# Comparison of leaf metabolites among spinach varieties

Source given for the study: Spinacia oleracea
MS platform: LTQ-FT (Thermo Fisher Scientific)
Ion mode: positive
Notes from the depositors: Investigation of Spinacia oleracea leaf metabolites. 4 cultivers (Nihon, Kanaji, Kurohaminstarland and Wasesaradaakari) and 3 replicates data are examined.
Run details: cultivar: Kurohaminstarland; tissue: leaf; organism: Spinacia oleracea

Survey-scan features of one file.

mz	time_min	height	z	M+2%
376.049	1.79	5.9e3	-	-
844.460	1.79	5.5e3	-	-
811.453	1.79	5.2e3	-	-
405.214	1.79	4.9e3	-	-
830.394	1.79	3.9e3	-	-
810.312	1.79	3.5e3	-	-
117.589	1.79	2.2e3	-	-
394.318	1.82	9.0e3	-	-
379.032	1.82	4.6e3	-	-
810.348	1.85	1.4e4	-	-
469.354	1.85	6.1e3	-	-
309.998	1.90	3.3e4	-	-
553.931	1.90	1.9e4	-	-
609.243	1.90	8.3e3	-	-
562.838	1.90	6.9e3	-	-
378.020	1.90	6.3e3	-	-
609.178	1.90	3.0e3	-	-
304.637	1.93	8.7e3	-	-
189.019	1.93	7.5e3	-	-
359.750	1.93	6.2e3	-	-
547.935	1.96	9.3e3	-	-
1080.888	1.99	7.4e3	-	-
394.325	1.99	4.8e3	-	-
117.590	2.02	5.2e3	-	-
1139.657	2.05	7.4e3	-	-
1116.058	2.05	6.8e3	-	-
757.059	2.05	6.4e3	-	-
308.001	2.08	4.3e4	-	-
540.621	2.08	1.1e4	-	-
378.020	2.08	6.6e3	-	-
810.468	2.08	6.1e3	-	-
309.998	2.16	2.9e4	-	-
304.637	2.16	9.5e3	-	-
1140.660	2.19	6.1e3	-	-
608.268	2.19	5.6e3	-	-
1253.536	2.22	5.2e3	-	-
539.615	2.25	7.9e3	-	-
1123.616	2.25	3.6e3	-	-
553.931	2.28	1.6e4	-	-
189.018	2.28	1.5e4	-	-
